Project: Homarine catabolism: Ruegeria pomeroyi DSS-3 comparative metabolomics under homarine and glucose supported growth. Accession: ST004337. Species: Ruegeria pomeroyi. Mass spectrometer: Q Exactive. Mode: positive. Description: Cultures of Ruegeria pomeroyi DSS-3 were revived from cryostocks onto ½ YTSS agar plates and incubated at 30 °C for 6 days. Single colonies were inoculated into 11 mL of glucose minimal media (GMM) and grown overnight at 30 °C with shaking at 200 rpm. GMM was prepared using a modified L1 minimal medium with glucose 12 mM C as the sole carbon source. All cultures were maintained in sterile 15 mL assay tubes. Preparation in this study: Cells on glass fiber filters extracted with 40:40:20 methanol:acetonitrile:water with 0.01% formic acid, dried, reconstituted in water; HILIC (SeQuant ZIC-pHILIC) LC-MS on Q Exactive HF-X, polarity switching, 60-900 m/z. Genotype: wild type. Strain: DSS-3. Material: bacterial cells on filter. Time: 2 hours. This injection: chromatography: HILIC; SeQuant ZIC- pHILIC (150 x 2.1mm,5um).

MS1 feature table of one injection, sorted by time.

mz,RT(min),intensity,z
390.0548,9.48,5.4e4,-
198.1854,9.48,2.3e4,-
90.0612,9.48,2.3e4,-
89.1160,9.48,2.2e4,-
876.0713,9.49,1.6e5,-
871.0785,9.49,1.4e5,-
310.5499,9.49,9.8e4,-
551.5611,9.49,8.5e4,-
470.5592,9.49,6.7e4,-
713.5670,9.49,6.3e4,-
581.5570,9.49,5.2e4,-
740.5669,9.49,5.1e4,-
106.0529,9.49,3.5e4,-
523.5612,9.49,3.4e4,-
183.9961,9.49,3.0e4,-
230.0470,9.49,2.6e4,-
84.0580,9.49,2.5e4,-
447.0520,9.51,1.6e5,-
205.1184,9.51,1.6e5,1
366.5490,9.51,9.9e4,-
344.0414,9.51,7.4e4,-
169.0722,9.51,6.3e4,-
737.5714,9.51,3.3e4,-
179.1624,9.51,3.2e4,-
869.0805,9.51,3.2e4,-
309.5516,9.51,3.1e4,-
605.5629,9.51,3.0e4,-
165.0677,9.51,2.0e4,-
815.0788,9.51,1.6e4,-
579.5606,9.52,8.0e4,-
394.0488,9.52,6.5e4,-
526.5577,9.52,6.0e4,-
314.5441,9.52,5.1e4,-
498.0578,9.52,4.6e4,-
104.0374,9.52,2.8e4,-
603.0663,9.54,1.6e5,-
311.5485,9.54,1.2e5,-
341.0453,9.54,8.3e4,-
552.5596,9.54,8.2e4,-
505.0482,9.54,7.7e4,-
